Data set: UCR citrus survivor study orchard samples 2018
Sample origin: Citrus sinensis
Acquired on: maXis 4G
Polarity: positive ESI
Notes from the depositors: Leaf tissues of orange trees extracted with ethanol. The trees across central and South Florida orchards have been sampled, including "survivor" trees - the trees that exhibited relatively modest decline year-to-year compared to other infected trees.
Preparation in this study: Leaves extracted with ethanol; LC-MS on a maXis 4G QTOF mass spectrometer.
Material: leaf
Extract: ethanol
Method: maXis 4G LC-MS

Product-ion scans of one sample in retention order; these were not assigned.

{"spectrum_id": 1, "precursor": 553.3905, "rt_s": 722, "MZ": [123.0432,260.2354,295.1601,296.2554,298.3497,309.1378,321.2394,514.4630,532.4783,550.4299,550.6298,551.2820,551.6371,553.3907], "intensity": [92,63,69,108,62,61,56,74,62,93,1000,57,370,905]}

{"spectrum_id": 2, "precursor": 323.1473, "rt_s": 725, "MZ": [104.0450,155.0910,183.0810,202.8709,211.0745,225.0910,239.0680,255.0611,265.1089,271.0951,281.0438,281.0790,282.0838,294.0772], "intensity": [473,429,679,455,607,402,1000,804,607,402,625,714,384,446]}

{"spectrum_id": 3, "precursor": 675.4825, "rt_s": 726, "MZ": [137.0616,277.1782,335.1841,337.2770,391.2114,550.5011,552.5048,613.4541,614.4703,672.3621,672.5137,673.4996,673.5306,675.4805], "intensity": [490,248,307,343,173,186,265,575,415,186,196,389,392,1000]}

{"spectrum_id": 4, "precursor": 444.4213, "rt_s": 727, "MZ": [123.0426,123.0773,123.1170,135.1195,159.0822,176.8156,177.0841,195.1029,205.1898,235.1352,317.2936,388.1912,442.2066,444.4232], "intensity": [121,82,91,84,62,64,74,81,62,74,94,71,92,1000]}

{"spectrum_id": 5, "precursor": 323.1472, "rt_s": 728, "MZ": [211.0745,213.0325,222.0664,223.1029,239.0695,255.0582,280.1393,281.0826,282.0800,285.1120,297.1172,321.1680,321.2497,323.1464], "intensity": [82,61,67,73,149,72,75,155,62,61,120,108,61,1000]}

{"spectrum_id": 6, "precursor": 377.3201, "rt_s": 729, "MZ": [109.0240,123.0400,125.1299,183.0820,183.1173,237.1130,251.1800,252.1860,253.1998,271.0988,313.1436,353.9512,375.1072,377.3167], "intensity": [99,135,103,101,96,106,96,204,160,118,145,103,229,1000]}

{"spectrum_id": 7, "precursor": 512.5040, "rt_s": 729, "MZ": [124.0443,165.0527,195.0989,256.2668,267.1223,269.0858,271.1162,274.2788,281.0766,282.1007,283.1024,283.2653,300.1030,512.5073], "intensity": [83,91,145,593,108,80,85,78,88,80,86,538,95,1000]}

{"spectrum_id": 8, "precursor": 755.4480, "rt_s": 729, "MZ": [276.2693,277.2765,335.1514,335.1812,574.5074,629.4405,630.4482,647.4546,671.4515,736.5693,751.5234,753.4881,753.5435,755.4491], "intensity": [283,71,90,118,74,452,169,63,64,319,67,66,70,1000]}

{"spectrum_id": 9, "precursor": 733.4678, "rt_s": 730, "MZ": [123.0401,137.0598,181.0814,231.1711,249.1847,277.1808,279.1556,313.2748,589.4448,590.4492,591.4788,607.4586,647.4818,731.5552], "intensity": [66,244,74,104,109,552,79,154,1000,325,83,262,71,62]}

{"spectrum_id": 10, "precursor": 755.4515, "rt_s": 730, "MZ": [148.9976,177.0530,228.0567,276.2650,306.2788,317.1783,353.1627,461.2689,499.2090,629.4378,630.4466,671.4550,752.5322,753.5244], "intensity": [171,348,171,223,244,241,191,223,197,1000,527,429,226,183]}

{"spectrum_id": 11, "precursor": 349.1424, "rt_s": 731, "MZ": [99.1146,168.9968,184.8884,214.0172,227.0693,249.1503,256.0813,285.1296,289.1407,289.1925,291.0313,291.1284,331.0857,349.1446], "intensity": [97,64,102,77,95,68,77,64,84,115,62,99,71,1000]}

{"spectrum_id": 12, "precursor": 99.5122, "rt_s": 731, "MZ": [88.0041,88.9983,89.9986,92.9441,96.9797,97.0100,98.0107], "intensity": [426,169,190,54,145,1000,149]}

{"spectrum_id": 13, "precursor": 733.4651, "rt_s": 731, "MZ": [133.0991,137.0585,138.0631,163.1105,165.0931,181.1213,249.1805,277.1816,589.4513,590.4529,591.4601,607.4581,731.5499,731.5841], "intensity": [87,486,209,87,87,75,153,407,1000,380,95,119,130,133]}

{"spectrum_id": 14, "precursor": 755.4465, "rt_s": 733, "MZ": [137.0617,138.0679,148.9953,163.1498,181.1259,325.1637,335.1783,442.2654,627.5267,629.4409,630.4335,752.5071,753.5583,755.4489], "intensity": [115,123,134,113,113,134,213,136,151,904,322,113,144,1000]}

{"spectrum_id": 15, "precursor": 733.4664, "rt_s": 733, "MZ": [97.0660,123.0407,137.0602,249.1799,277.1792,295.1506,313.2716,325.1187,589.4433,590.4542,607.4459,608.4556,731.3482,731.5388], "intensity": [93,178,446,112,376,115,171,236,1000,682,133,113,100,211]}

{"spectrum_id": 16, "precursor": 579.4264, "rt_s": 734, "MZ": [80.9489,174.9808,209.1320,231.1041,249.1853,267.1626,282.2785,319.2355,349.1409,356.1489,459.3360,577.3823,577.4997,579.4255], "intensity": [125,117,111,111,206,156,109,111,340,123,117,167,120,1000]}

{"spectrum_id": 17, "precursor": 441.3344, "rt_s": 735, "MZ": [81.0673,121.0631,123.0407,126.1363,179.1041,205.1947,209.0824,225.1936,237.1108,306.1529,311.1300,439.1886,439.2323,441.3408], "intensity": [284,243,597,202,210,300,218,230,239,218,218,268,498,1000]}

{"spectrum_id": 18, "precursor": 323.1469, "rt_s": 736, "MZ": [83.0079,185.0597,193.0866,217.0586,241.0454,243.8811,261.8943,265.1083,279.9086,281.0784,282.0815,285.1415,321.1614,323.1446], "intensity": [61,99,65,61,162,79,81,68,60,108,138,51,78,1000]}

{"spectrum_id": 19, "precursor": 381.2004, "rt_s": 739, "MZ": [123.0411,137.0608,215.0339,223.0965,229.0871,251.0937,258.0873,271.1342,305.2108,313.1435,314.1467,379.1712,379.2133,379.2502], "intensity": [275,135,206,138,288,132,235,185,159,1000,225,180,140,143]}

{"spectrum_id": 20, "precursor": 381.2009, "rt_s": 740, "MZ": [85.1038,121.1015,123.0402,161.1379,191.0673,215.0316,253.1064,257.0826,259.1052,283.1080,311.1200,313.1465,314.1439,379.2159], "intensity": [102,97,317,113,118,148,107,382,181,125,109,1000,234,139]}

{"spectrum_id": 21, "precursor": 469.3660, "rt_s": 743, "MZ": [181.1550,199.0602,208.0667,221.1182,277.1500,296.1235,311.1462,321.2187,357.1980,449.3943,466.4732,467.1461,467.2633,469.3685], "intensity": [77,49,49,79,59,51,52,60,55,52,54,75,148,1000]}

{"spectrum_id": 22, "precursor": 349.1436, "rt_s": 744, "MZ": [121.1007,131.0807,169.0454,209.0737,218.1536,232.1056,237.1067,252.0863,291.1662,293.1789,326.0227,347.2240,347.2626,349.1424], "intensity": [86,143,89,86,111,127,86,92,92,114,86,103,154,1000]}

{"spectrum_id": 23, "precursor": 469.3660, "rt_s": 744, "MZ": [84.0443,123.0447,197.0850,207.1029,211.0892,223.0873,239.0921,248.1520,287.1601,335.1834,467.2242,467.2516,467.3391,469.3684], "intensity": [49,89,62,49,59,110,65,61,53,51,114,97,59,1000]}

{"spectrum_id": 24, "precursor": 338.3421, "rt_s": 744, "MZ": [83.0854,95.0851,109.0997,123.0395,125.0219,135.1205,137.1343,139.1151,177.1624,212.2043,321.3148,322.3195,336.0674,338.3455], "intensity": [212,88,98,122,103,100,141,146,153,105,117,134,88,1000]}

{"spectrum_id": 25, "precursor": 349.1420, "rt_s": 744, "MZ": [127.1103,145.1074,163.0667,195.0887,198.1235,235.1401,249.1318,277.1360,283.1140,289.1716,309.1863,330.1701,347.1942,349.1419], "intensity": [183,129,162,129,162,241,137,170,170,145,133,141,523,1000]}

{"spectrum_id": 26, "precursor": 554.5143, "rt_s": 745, "MZ": [123.0417,238.1176,244.2247,262.2545,292.3040,309.1408,310.3131,534.4890,536.5060,537.5028,551.6310,552.5156,552.6309,554.5096], "intensity": [287,133,181,205,300,131,429,305,1000,181,540,160,318,957]}

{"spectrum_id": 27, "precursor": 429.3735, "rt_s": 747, "MZ": [113.0612,137.0590,151.0423,165.0736,165.0930,177.0897,189.1226,295.1491,407.0927,410.7868,427.2014,427.2371,427.2668,429.3780], "intensity": [124,163,137,155,408,250,116,113,166,140,234,189,187,1000]}

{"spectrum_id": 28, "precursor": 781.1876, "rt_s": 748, "MZ": [223.0715,285.0092,286.0070,300.0626,355.0660,356.0718,357.0652,371.1050,372.0988,373.0968,431.0782,445.1302,447.1220,781.1857], "intensity": [31,37,31,35,42,45,33,74,44,50,31,42,33,1000]}

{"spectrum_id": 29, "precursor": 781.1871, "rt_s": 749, "MZ": [286.0138,299.0571,356.0713,359.0331,371.1024,372.1034,373.1035,374.0967,429.0955,445.1155,446.1147,575.4793,658.5864,781.1881], "intensity": [58,50,47,70,56,75,62,47,58,101,48,45,52,1000]}

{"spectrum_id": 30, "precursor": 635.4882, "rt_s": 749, "MZ": [80.9481,137.0584,211.0910,277.1796,309.1342,321.2321,409.2322,466.7811,497.0128,574.4812,575.4858,576.4956,633.4654,635.4933], "intensity": [335,198,156,712,150,160,141,141,147,1000,588,195,374,745]}

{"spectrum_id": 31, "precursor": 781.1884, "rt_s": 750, "MZ": [149.0421,223.0659,226.9525,227.0398,305.2592,337.2750,339.2888,373.0956,574.4768,576.4998,601.5215,777.5757,779.4427,781.1906], "intensity": [143,170,224,103,103,240,192,166,104,97,99,192,131,1000]}

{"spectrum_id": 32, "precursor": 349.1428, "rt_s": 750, "MZ": [97.1007,149.9838,156.0165,179.0355,197.0815,203.1030,223.0890,227.0727,293.1298,334.7236,347.1402,347.2159,347.2544,349.1462], "intensity": [142,146,146,126,134,146,126,126,154,205,240,169,118,1000]}

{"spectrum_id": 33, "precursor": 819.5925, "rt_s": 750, "MZ": [115.1154,123.0426,167.0130,197.1322,205.0402,265.1851,277.1491,279.1195,285.0280,342.0831,463.2309,574.4752,817.5945,819.5912], "intensity": [43,55,41,40,43,39,51,41,39,40,40,68,74,1000]}

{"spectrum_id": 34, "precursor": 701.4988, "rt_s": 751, "MZ": [116.0697,137.0546,233.1364,313.2733,363.2151,364.2253,419.2358,420.2453,573.4882,574.4888,575.5002,698.9956,699.3977,701.4989], "intensity": [44,44,33,37,247,46,70,53,181,121,33,73,40,1000]}

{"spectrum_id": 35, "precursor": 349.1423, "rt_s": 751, "MZ": [123.0421,135.9252,160.0143,168.0177,198.0248,229.0856,237.1473,247.2085,270.0006,293.0581,293.1857,295.1349,347.1613,349.1425], "intensity": [125,85,88,80,77,82,98,96,90,101,77,106,98,1000]}

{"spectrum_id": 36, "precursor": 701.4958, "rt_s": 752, "MZ": [164.0862,364.2092,369.1897,419.2404,441.1114,573.4861,574.4846,575.5088,577.5140,684.5379,698.4993,699.4990,699.5698,701.4946], "intensity": [75,77,95,86,77,604,167,161,97,96,147,139,114,1000]}

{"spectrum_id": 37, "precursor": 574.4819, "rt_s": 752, "MZ": [81.0320,81.0746,138.0657,164.9828,166.1350,181.0844,243.1767,345.2437,346.2550,470.3344,531.4036,571.2765,571.4483,574.4777], "intensity": [113,69,65,77,63,180,83,73,106,85,85,133,71,1000]}

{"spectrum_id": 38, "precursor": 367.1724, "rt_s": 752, "MZ": [137.0545,140.8919,149.1322,184.8884,193.0807,219.1059,237.1057,249.1634,305.1746,310.1236,365.1002,365.1562,365.1948,367.1701], "intensity": [298,239,210,229,205,244,234,200,244,229,342,254,424,1000]}

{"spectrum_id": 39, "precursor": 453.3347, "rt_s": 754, "MZ": [123.0423,187.0367,188.0422,197.0867,205.0496,209.0766,229.0883,293.1778,396.0924,451.2350,451.2738,453.3353], "intensity": [27,603,87,25,25,25,30,30,24,81,51,1000]}

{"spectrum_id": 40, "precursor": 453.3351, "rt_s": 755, "MZ": [187.0363,188.0398,451.1833,451.2714,453.3353], "intensity": [480,37,21,23,1000]}

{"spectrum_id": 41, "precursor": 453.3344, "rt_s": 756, "MZ": [187.0370,188.0420,451.2312,451.2606,453.3365], "intensity": [553,97,36,25,1000]}

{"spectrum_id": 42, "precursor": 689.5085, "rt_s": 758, "MZ": [235.1300,251.1323,435.2823,436.2867,602.4726,603.4850,613.5144,686.4946,686.5715,687.3458,687.4918,687.5788,687.6199,689.5056], "intensity": [43,63,89,52,129,78,44,42,60,70,67,98,78,1000]}

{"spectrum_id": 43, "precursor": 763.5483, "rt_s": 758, "MZ": [109.0995,151.0744,155.0719,189.0138,298.2763,318.1860,337.2797,489.0953,636.5811,760.5929,761.4100,761.5099,761.5727,763.5419], "intensity": [161,297,111,120,154,338,109,113,163,113,107,129,304,1000]}

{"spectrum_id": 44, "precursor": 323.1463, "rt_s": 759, "MZ": [169.0930,183.0782,189.0112,193.0827,196.0550,231.0634,237.1000,239.0675,241.0503,261.8978,281.0789,299.0918,321.1668,323.1484], "intensity": [69,66,60,120,63,60,75,69,170,158,499,83,193,1000]}

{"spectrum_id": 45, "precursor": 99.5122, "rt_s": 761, "MZ": [79.0015,79.9955,83.9952,88.0060,89.0004,97.0101,97.0794,98.0073], "intensity": [182,202,156,985,129,1000,46,384]}

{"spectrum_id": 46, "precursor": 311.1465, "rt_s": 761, "MZ": [121.0610,137.1010,163.0000,164.0609,172.0550,179.0652,185.0637,191.0645,242.8523,243.0708,299.0706,309.1302,309.1667,311.1485], "intensity": [97,69,78,71,77,101,90,97,78,90,88,191,127,1000]}

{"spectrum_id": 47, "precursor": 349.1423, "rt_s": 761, "MZ": [107.0833,165.0868,168.1750,169.0849,191.8792,221.0815,229.0510,233.1129,263.0857,293.2182,294.1375,347.1320,347.1862,349.1458], "intensity": [124,118,138,106,115,121,118,100,109,132,147,188,126,1000]}

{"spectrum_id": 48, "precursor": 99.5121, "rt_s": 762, "MZ": [78.8969,78.9976,79.0493,85.9942,88.0042,97.0099,98.0070], "intensity": [135,218,75,138,596,1000,192]}

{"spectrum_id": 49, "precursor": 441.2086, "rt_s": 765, "MZ": [123.0398,123.0819,147.1113,183.0620,193.0936,195.0959,204.0325,235.1413,253.1061,267.1172,365.1519,439.1841,439.2296,441.2061], "intensity": [183,171,126,222,198,150,147,174,153,207,183,342,285,1000]}

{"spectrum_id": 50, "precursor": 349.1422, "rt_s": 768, "MZ": [90.9807,95.0871,123.0365,125.0197,153.8286,205.0865,217.0729,263.1254,270.1937,272.0322,292.3007,327.1071,347.2213,349.1431], "intensity": [82,71,77,115,90,134,104,82,79,79,79,101,195,1000]}

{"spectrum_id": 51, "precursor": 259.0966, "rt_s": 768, "MZ": [174.0310,189.0529,201.0556,202.0595,205.0496,206.0512,217.0499,227.0673,229.0500,229.0865,230.0536,243.0666,244.0742,259.0970], "intensity": [18,48,35,18,55,17,80,33,217,18,20,66,28,1000]}

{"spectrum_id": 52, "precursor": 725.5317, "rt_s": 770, "MZ": [371.2469,405.2951,427.2821,587.5361,597.4894,599.5004,603.5291,685.4393,707.5179,708.5313,709.5301,723.3417,723.4946,725.5321], "intensity": [92,51,148,102,86,65,46,85,278,176,58,66,81,1000]}

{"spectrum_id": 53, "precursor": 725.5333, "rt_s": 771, "MZ": [259.0993,337.2794,371.2556,405.2999,445.3057,597.4898,598.4857,600.5063,685.4266,707.5249,708.5262,722.4820,723.4980,725.5356], "intensity": [66,52,147,61,65,65,57,80,50,331,197,56,116,1000]}

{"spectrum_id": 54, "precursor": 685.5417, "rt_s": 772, "MZ": [81.0701,119.0861,137.0566,179.1435,197.0788,229.0856,331.2663,332.2716,409.2227,481.3564,682.5516,683.3264,683.5445,685.5444], "intensity": [185,155,170,181,210,203,201,287,155,179,172,152,183,1000]}

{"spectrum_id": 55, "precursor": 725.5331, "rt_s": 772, "MZ": [371.2596,445.2991,574.4935,587.5454,597.4850,599.4991,600.5208,601.5193,685.4395,686.4440,722.4730,722.5038,723.3868,723.4973], "intensity": [199,254,254,192,239,308,261,362,1000,297,206,279,217,515]}

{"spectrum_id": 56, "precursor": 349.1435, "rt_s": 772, "MZ": [107.0522,121.0584,121.9555,123.0396,193.0835,203.1014,211.0934,265.1347,291.1916,293.1425,337.7398,347.1740,347.2598,349.1468], "intensity": [174,179,198,164,290,159,164,188,169,256,241,290,377,1000]}

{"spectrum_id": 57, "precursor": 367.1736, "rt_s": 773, "MZ": [123.0399,137.0590,183.0670,191.1355,223.0948,225.1087,237.1186,277.1421,294.1385,307.1558,325.1631,365.1582,365.1931,367.1718], "intensity": [180,578,140,118,130,118,174,134,115,233,121,264,603,1000]}

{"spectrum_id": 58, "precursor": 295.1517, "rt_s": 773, "MZ": [101.0583,119.0964,119.9585,153.0576,158.9653,175.0349,213.0533,221.1097,236.1344,237.1093,241.0861,278.2421,293.1452,295.1536], "intensity": [86,88,95,97,174,106,131,81,81,214,147,93,162,1000]}

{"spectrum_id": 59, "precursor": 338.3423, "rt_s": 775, "MZ": [83.0802,93.0696,95.0855,97.0602,115.0618,156.1443,163.1501,183.0733,198.0524,221.1093,303.3166,318.7590,321.3221,338.3439], "intensity": [76,135,79,74,85,140,111,70,78,76,129,70,105,1000]}

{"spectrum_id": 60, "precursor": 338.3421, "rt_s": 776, "MZ": [81.0707,82.9482,83.0878,97.1009,142.1242,167.1400,200.9827,209.0780,224.1006,251.0814,266.2547,321.2966,336.1852,338.3464], "intensity": [70,49,85,101,53,77,60,59,53,70,61,71,64,1000]}

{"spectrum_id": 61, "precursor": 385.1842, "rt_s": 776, "MZ": [80.9461,111.0457,123.0401,123.0778,137.0605,165.0504,181.0820,183.0676,255.1209,296.1630,339.3448,383.1669,383.2032,385.1844], "intensity": [179,144,393,291,242,165,161,147,425,158,200,705,498,1000]}

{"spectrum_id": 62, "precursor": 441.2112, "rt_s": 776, "MZ": [121.0655,123.0397,124.0464,157.0304,181.0830,221.1136,237.1083,246.9234,253.1039,261.1066,263.2042,439.1906,439.2316,441.2083], "intensity": [521,895,504,342,569,642,854,406,545,374,439,789,1000,748]}

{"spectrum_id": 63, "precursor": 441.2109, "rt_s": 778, "MZ": [80.9493,116.0741,123.0815,144.0045,177.0901,179.0646,235.1290,237.1147,251.1197,267.1046,279.1198,439.1983,439.2298,441.2101], "intensity": [177,135,141,141,216,155,247,183,317,143,157,362,478,1000]}

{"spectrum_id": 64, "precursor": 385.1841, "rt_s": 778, "MZ": [123.0428,137.0542,138.0641,195.0757,197.0750,237.1097,255.1250,295.1690,311.1426,323.1913,338.3363,383.1673,383.2046,385.1840], "intensity": [335,153,199,147,251,251,395,125,150,147,139,193,237,1000]}

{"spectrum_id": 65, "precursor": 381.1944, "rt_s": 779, "MZ": [123.0420,165.0474,209.0818,217.1211,249.1445,307.1552,313.1411,314.1530,319.1601,319.1923,323.1540,379.1711,379.2135,379.2565], "intensity": [115,108,250,112,112,120,1000,155,101,115,112,150,106,110]}

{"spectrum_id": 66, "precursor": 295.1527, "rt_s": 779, "MZ": [123.0416,124.0456,136.0485,172.1193,175.1079,175.9372,179.0611,195.0962,205.0730,221.1115,238.1183,241.1542,293.1814,295.1536], "intensity": [180,209,96,169,148,105,163,166,102,110,233,113,110,1000]}

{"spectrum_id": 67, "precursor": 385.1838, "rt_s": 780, "MZ": [80.9481,83.0778,121.0634,123.0420,181.0877,197.0754,203.0658,237.1105,253.1548,281.1403,295.1516,356.0851,383.1779,385.1857], "intensity": [137,134,131,617,174,128,156,268,137,181,190,165,386,1000]}

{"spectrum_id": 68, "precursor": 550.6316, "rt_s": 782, "MZ": [96.0885,101.0687,116.0473,123.0397,143.1064,251.1250,253.1012,298.3468,333.2080,433.6605,488.2289,547.4300,548.3875,550.6285], "intensity": [47,52,42,67,85,75,46,113,41,45,48,61,62,1000]}

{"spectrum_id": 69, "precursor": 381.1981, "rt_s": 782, "MZ": [123.0417,136.0485,165.0542,179.0896,183.0657,187.0406,193.0846,217.0468,251.1246,257.0807,313.1433,314.1506,379.1924,379.2888], "intensity": [469,176,169,163,231,222,173,169,199,323,1000,306,277,189]}

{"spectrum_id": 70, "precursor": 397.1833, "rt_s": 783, "MZ": [123.0408,137.0579,137.1293,163.0950,193.0828,194.1062,197.0755,216.2050,323.1439,394.9780,395.1260,395.2181,395.3712,397.1870], "intensity": [506,206,179,183,187,179,249,195,253,195,257,482,218,1000]}

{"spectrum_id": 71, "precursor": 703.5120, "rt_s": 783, "MZ": [223.0949,251.1223,273.1581,313.1698,363.1953,371.0980,419.2360,573.4879,634.4178,671.3823,700.5881,701.3851,701.5335,703.5105], "intensity": [120,160,122,124,109,126,103,107,116,113,143,181,128,1000]}

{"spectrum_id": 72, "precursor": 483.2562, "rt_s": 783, "MZ": [115.0787,124.0479,179.0695,195.0777,209.0820,235.1354,237.1106,253.0958,267.1182,309.1647,353.1609,442.2972,481.1555,481.2486], "intensity": [211,311,273,316,335,459,368,287,211,201,211,220,340,1000]}

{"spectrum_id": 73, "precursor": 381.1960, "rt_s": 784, "MZ": [137.0571,177.0890,193.0773,209.0775,223.0937,242.0557,257.0828,258.0852,271.0974,313.1469,314.1478,379.1740,379.2021,379.2743], "intensity": [139,142,145,97,185,125,310,122,185,1000,104,137,101,130]}

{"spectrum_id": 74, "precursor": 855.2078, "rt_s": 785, "MZ": [223.0628,225.0444,266.9996,283.0452,299.0651,301.0687,355.0730,356.0747,371.0985,372.1067,373.0998,429.0934,446.1149,855.2087], "intensity": [45,24,25,41,58,34,40,38,50,101,67,36,40,1000]}

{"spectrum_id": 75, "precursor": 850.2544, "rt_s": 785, "MZ": [267.0001,281.0512,285.0096,299.0600,300.0672,355.0648,356.0700,359.0299,371.1021,372.1038,430.0832,445.1222,446.1267,447.1123], "intensity": [213,219,386,476,240,735,257,207,1000,367,253,205,259,213]}

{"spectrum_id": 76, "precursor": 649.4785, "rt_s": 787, "MZ": [121.0591,193.0830,195.0988,204.1165,225.0712,307.1503,468.3624,482.3013,554.8771,558.4990,565.3856,646.4529,647.5363,649.4825], "intensity": [31,37,33,60,30,31,111,34,29,32,32,37,48,1000]}

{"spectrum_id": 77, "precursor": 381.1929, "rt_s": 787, "MZ": [121.0635,123.0432,179.1075,181.0796,197.0837,257.0780,271.0943,313.1439,314.1552,353.1751,361.2253,379.1715,379.2135,379.2761], "intensity": [136,234,135,125,113,226,199,1000,156,103,119,257,382,158]}

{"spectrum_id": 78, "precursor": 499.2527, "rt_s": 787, "MZ": [123.0431,124.0519,137.0587,177.0898,181.0878,197.0735,239.1286,251.1218,253.1303,263.1559,369.1797,497.2328,497.2689,499.2474], "intensity": [170,125,158,141,165,186,127,186,186,125,127,250,519,1000]}

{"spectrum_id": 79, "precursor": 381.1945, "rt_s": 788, "MZ": [121.0615,123.0409,165.0501,193.0829,209.0786,215.0683,257.0837,293.1823,307.1333,313.1428,314.1581,379.2150,379.2497,381.1948], "intensity": [203,271,184,324,186,174,375,179,205,1000,200,271,176,520]}

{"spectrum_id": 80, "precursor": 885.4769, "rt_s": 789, "MZ": [181.0827,209.0820,237.1148,249.0093,270.9878,315.1468,329.0299,497.2708,503.2965,533.2597,605.2338,606.2455,607.2529,885.4799], "intensity": [49,45,55,42,83,38,101,42,43,39,122,90,157,1000]}

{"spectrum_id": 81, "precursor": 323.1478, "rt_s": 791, "MZ": [115.9654,150.0667,183.0713,207.1083,233.0852,235.1335,253.0557,267.1194,281.0809,297.1090,321.1223,321.1623,321.2417,323.1472], "intensity": [58,52,69,54,42,58,41,57,156,45,57,115,75,1000]}

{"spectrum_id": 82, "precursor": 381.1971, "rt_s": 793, "MZ": [123.0420,137.0573,181.0871,187.0757,209.0803,223.0943,251.0994,257.0822,271.1035,313.1448,323.1405,379.1735,379.2052,381.1922], "intensity": [178,206,138,161,136,166,183,502,138,970,148,422,296,1000]}

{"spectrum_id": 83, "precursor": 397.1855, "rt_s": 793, "MZ": [123.0423,137.0544,177.0882,180.1083,181.0845,197.0779,210.0833,237.1126,251.0884,251.1291,323.1415,395.2043,395.2437,397.1800], "intensity": [566,375,177,177,351,226,188,208,198,153,250,597,208,1000]}

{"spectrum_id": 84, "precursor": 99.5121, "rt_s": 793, "MZ": [79.9961,88.0036,97.0096,98.0061], "intensity": [113,356,1000,239]}

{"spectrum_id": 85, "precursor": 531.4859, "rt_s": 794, "MZ": [123.0453,181.0853,197.1150,211.0904,226.9604,282.2874,293.1356,318.7947,424.7947,487.8091,489.8063,529.2642,529.4369,531.4907], "intensity": [74,69,64,69,72,66,69,74,91,67,195,85,64,1000]}

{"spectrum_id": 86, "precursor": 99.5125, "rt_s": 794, "MZ": [78.9992,83.9990,84.9921,88.0041,89.0039,97.0096,98.0007], "intensity": [249,338,125,591,121,1000,114]}

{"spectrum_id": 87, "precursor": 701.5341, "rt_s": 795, "MZ": [137.0563,221.0856,225.0396,251.1246,281.0576,372.2760,389.2666,573.4949,576.5077,672.3730,683.5192,684.5215,699.5461,701.5317], "intensity": [133,91,80,81,69,62,85,138,81,63,354,255,70,1000]}

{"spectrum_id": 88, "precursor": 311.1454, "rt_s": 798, "MZ": [80.9472,121.0625,123.1152,124.0462,150.1266,181.0850,217.0481,237.1070,241.0486,243.0621,309.1315,309.1714,309.2855,311.1430], "intensity": [108,184,157,103,103,360,125,282,157,141,1000,303,122,938]}

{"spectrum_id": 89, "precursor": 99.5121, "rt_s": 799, "MZ": [78.9979,79.9960,84.9924,88.0042,89.0043,93.0008,93.9991,97.0093,98.0059], "intensity": [391,215,141,760,119,125,112,1000,269]}

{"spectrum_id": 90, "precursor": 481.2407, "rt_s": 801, "MZ": [123.0424,124.0481,209.0813,235.1342,249.1097,251.0653,251.0875,253.1068,267.1404,309.1660,365.1216,425.2957,479.2361,481.2414], "intensity": [658,418,519,456,297,753,475,297,367,411,392,342,753,1000]}

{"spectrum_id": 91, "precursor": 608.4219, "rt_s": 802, "MZ": [141.9881,181.0819,197.0857,253.1039,255.1253,293.1332,310.3147,329.0889,353.1449,388.1760,545.8843,605.5136,606.4813,608.4247], "intensity": [14,23,17,21,18,27,41,18,16,16,16,18,18,1000]}
